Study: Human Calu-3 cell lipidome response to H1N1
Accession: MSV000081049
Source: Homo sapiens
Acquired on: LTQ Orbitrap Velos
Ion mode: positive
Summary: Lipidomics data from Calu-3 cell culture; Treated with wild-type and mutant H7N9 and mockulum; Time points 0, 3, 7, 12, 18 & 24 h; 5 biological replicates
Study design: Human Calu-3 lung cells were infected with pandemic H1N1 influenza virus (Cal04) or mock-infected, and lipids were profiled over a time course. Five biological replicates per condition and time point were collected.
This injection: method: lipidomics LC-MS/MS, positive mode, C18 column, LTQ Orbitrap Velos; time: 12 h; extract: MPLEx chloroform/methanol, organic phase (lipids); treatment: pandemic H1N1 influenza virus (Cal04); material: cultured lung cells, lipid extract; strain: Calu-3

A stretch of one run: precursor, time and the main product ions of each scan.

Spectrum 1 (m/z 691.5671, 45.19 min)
top (over 70%):
184.0277
mid (10 to 30%):
185.0760 673.6022 186.1522
low (up to 10%):
674.6170 634.4859 635.4168 493.3128

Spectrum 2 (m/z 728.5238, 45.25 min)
top (over 70%):
183.9603
mid (10 to 30%):
669.5348 668.4917
low (up to 10%):
710.6227 545.5105 544.5311 667.8458

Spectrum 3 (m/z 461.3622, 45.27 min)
top (over 70%):
289.0582 303.0913
high (30 to 70%):
141.0542 307.1312 155.0515 321.1848
mid (10 to 30%):
99.0838 85.0886
low (up to 10%):
149.0432 287.9065 166.9573 113.1270

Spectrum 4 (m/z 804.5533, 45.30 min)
top (over 70%):
184.0577
mid (10 to 30%):
786.6444 706.6097 730.3949 566.4789
low (up to 10%):
519.4000 744.9330 677.5699 703.3899 717.9965 361.1814 382.2649 439.1038 783.0103 658.8319 763.3033 518.0363 717.3629 674.6116 555.8864 550.4040 548.2690

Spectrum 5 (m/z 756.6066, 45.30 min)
top (over 70%):
184.0730
mid (10 to 30%):
262.2526 185.0766
low (up to 10%):
124.9997 186.0774 128.1069 280.2631 250.2526

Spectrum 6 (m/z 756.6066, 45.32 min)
top (over 70%):
680.5729 698.5031
high (30 to 70%):
183.9815
mid (10 to 30%):
738.5518 536.4849 611.3982
low (up to 10%):
184.9902 518.5178 699.1069 602.5366 615.6678

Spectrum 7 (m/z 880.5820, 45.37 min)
top (over 70%):
286.9831 821.7677 556.6885
high (30 to 70%):
862.2384 625.5151
mid (10 to 30%):
793.5690 599.2400 681.6855 862.8828 820.6788 697.8326 782.6075 183.8242 602.6236 601.7159 828.1113 763.5859
low (up to 10%):
463.3424 626.3439 732.4338 863.9224 687.6256

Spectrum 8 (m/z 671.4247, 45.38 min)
top (over 70%):
612.4196 653.5499
high (30 to 70%):
613.3232
mid (10 to 30%):
654.4310 184.1284 615.4404 662.8651 488.5858
low (up to 10%):
611.5247 573.5394 595.4583 414.3307 523.6282 388.3595 407.4597 627.3724 592.7055 264.2738 403.0275 416.2661 525.1297 527.5069

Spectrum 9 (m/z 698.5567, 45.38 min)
top (over 70%):
262.2525
high (30 to 70%):
184.0732
mid (10 to 30%):
499.2361 555.3028 280.2631
low (up to 10%):
264.2692 518.4935 250.2513 191.1441 349.2580 606.5606 123.8750 169.8865 211.1353 151.9988 258.7441

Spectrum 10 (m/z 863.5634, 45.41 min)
top (over 70%):
539.5823 282.9802 857.4529 720.8751 845.4541 494.1934
high (30 to 70%):
510.3787 625.1609 600.6396 602.5018 603.6288 744.0728 310.1342 607.5077 617.5626 284.9397 787.6624 284.0989 474.4726 766.3577 729.7080 670.4583

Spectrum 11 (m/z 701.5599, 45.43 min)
top (over 70%):
183.9514
mid (10 to 30%):
683.6193
low (up to 10%):
642.5936 671.5574 561.4563 518.3901 282.3216 656.3137 643.8173

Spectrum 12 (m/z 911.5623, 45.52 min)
top (over 70%):
283.0183 341.3049 367.2630
high (30 to 70%):
311.2365 184.0731 651.5310 293.2262
mid (10 to 30%):
284.0225 269.2259 385.2728 911.5499 285.0222 669.5424
low (up to 10%):
395.3156 227.1790 199.1481 283.2419 629.5428 197.1331 213.1645 185.0774 339.2898

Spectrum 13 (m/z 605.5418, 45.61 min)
top (over 70%):
266.2338 265.2844
high (30 to 70%):
267.2262 322.2629 531.5889 323.3837
mid (10 to 30%):
247.2240 530.6219 248.2309
low (up to 10%):
151.1306 549.6624 149.0652 195.2186 249.2596 325.3100 513.6019 548.6998 304.2050 163.1060 351.6848 237.1918 193.1365

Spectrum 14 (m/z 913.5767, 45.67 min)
top (over 70%):
184.0728
high (30 to 70%):
653.5468
mid (10 to 30%):
913.5704 339.2888 371.2967 315.2685 311.2362 367.2610 312.2408 368.2657 341.3024
low (up to 10%):
342.3098 574.0226 597.5068 758.0657 703.1210 106.8792 479.6955 355.6649 658.6196 358.2977 204.2433

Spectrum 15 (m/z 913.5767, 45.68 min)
top (over 70%):
653.5963
mid (10 to 30%):
895.5101
low (up to 10%):
299.0349 652.6051 671.6848 657.4541 651.6131 615.6573 371.3360 368.2629 769.4053 339.2626 631.4307 853.6918 896.4224 750.9231 367.1916 293.3129 270.3182 341.3775 342.2874 389.4393

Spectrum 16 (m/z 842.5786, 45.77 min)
top (over 70%):
659.5426
high (30 to 70%):
824.7225 701.8379 806.6451 517.1248 742.6438
mid (10 to 30%):
600.6201 562.4163 622.6037 518.6298 783.5844 808.1862 782.5502 657.5715 473.3252 702.9618 786.4141 464.0519 729.4077 500.4351 476.0447 643.4614

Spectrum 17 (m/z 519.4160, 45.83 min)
top (over 70%):
501.4533
high (30 to 70%):
263.2761
mid (10 to 30%):
502.3150 301.0950
low (up to 10%):
265.2980 461.4701 500.5334 442.4102 136.9990 503.2387 295.1315 312.2782 309.3266 410.6712 372.1843 369.2938

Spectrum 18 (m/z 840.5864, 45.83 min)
top (over 70%):
584.5723
high (30 to 70%):
787.7672 258.1128 674.4539 183.9563 797.2688
mid (10 to 30%):
823.0356 811.5461 255.2566 528.3308 740.8866 729.3505 659.7669 634.8235 679.2653 281.2462 805.5597 313.2752 823.7660 325.2667 422.4465 783.8553

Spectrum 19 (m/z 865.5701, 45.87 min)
top (over 70%):
847.7346
mid (10 to 30%):
679.6149 788.6339 743.7076 829.5070 505.1369 846.8418 694.3480
low (up to 10%):
646.1749 657.1982 609.2493 834.5381 328.1647 661.8560 779.5342 306.0416 787.6293 525.2565 484.2659

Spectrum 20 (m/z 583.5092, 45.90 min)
top (over 70%):
279.2284
high (30 to 70%):
583.5099 565.4977 491.4585 269.3194 509.5993
mid (10 to 30%):
285.2507 493.5986 425.4142 271.2356 203.1758 303.2740
low (up to 10%):
525.5613 287.2548 277.3187 243.2329 267.2182 547.6512 467.4441 145.0283 131.0798 431.3983

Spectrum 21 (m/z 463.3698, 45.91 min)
top (over 70%):
351.2401
high (30 to 70%):
445.3409 304.2098 290.2640 295.0945 291.1787 305.1938 142.1763 141.1291
mid (10 to 30%):
156.1394 322.2455 446.3158 323.3640 303.2980 99.1295 332.9018 277.1331
low (up to 10%):
309.2733 379.2661 343.2978 167.1129 415.3921

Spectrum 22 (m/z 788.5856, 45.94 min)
top (over 70%):
184.0919
high (30 to 70%):
770.8876
mid (10 to 30%):
524.2158 690.5939 343.2622 506.3516 728.6329 396.2857 732.5497 537.5354 670.6013 760.2703 771.7177
low (up to 10%):
474.0601 334.0463 745.7994 370.2863 344.2913 471.7038 522.5055 477.4727

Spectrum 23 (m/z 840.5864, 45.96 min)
top (over 70%):
583.5837 258.0463
high (30 to 70%):
823.5079 739.4451 183.9905 781.7177
mid (10 to 30%):
798.4240 782.5775 654.5784 666.6520 653.8528 502.2758 718.0712 554.5114 822.7429 281.1833 570.5366 605.9701
low (up to 10%):
559.2572 724.6439 462.2950 794.6633

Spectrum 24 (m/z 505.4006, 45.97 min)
top (over 70%):
487.3650 488.2424
high (30 to 70%):
445.3812 447.2038
mid (10 to 30%):
469.8342 463.2905 500.9470 429.4386 203.2298 277.2029 489.1753 477.8553 420.3946 266.2586 347.3584
low (up to 10%):
428.7893 252.9596 151.0317 264.2305 308.2437 451.6552 498.9337

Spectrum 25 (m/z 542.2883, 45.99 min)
top (over 70%):
441.3405 523.8585 269.2298 287.2708
high (30 to 70%):
274.0820 455.3015 498.4612
mid (10 to 30%):
270.1408 256.1984 526.8807 268.0844 404.2729 505.5412 189.1407
low (up to 10%):
277.3402 431.3071 305.3267

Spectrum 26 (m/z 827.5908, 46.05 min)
top (over 70%):
184.0731
mid (10 to 30%):
102.0551
low (up to 10%):
185.0766 644.4700

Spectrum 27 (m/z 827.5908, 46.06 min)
top (over 70%):
409.3483 489.1740
high (30 to 70%):
673.6643 809.7733 349.3729 529.3735
mid (10 to 30%):
795.4976 339.2607 500.3947 316.0118 563.0443 783.7202 683.3708 214.1510 765.6599 581.6290 815.2338 461.4864 643.0905 327.1992 184.0210 265.2094

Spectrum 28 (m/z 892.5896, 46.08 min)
top (over 70%):
874.5420
high (30 to 70%):
546.5316 625.3690 676.9128 672.3582 423.1296 833.8121 856.8066
mid (10 to 30%):
791.3878 860.3630 774.5746 835.7423 702.2362 594.2731 286.8670 378.2610 549.2879 675.0770 773.5485 463.9687 184.0081 567.2211

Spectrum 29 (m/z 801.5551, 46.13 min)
top (over 70%):
184.1611
mid (10 to 30%):
783.5398 743.7498 614.3046 185.1001
low (up to 10%):
561.3457 224.9908 784.6195 593.2950 360.4302 742.5643 219.1450 567.5778 364.2353 788.2698 348.0765 203.1441 517.2010 340.2560

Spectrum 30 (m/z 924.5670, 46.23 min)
top (over 70%):
664.5012
high (30 to 70%):
906.5229
mid (10 to 30%):
896.6421 282.9732 864.3107 665.5672 885.7377 804.6844 568.0906 763.3571
low (up to 10%):
585.3367 771.3895 483.5128 666.6764 877.3488 706.3639 815.7709 821.9738 387.0349 565.3871 369.3531 639.5319
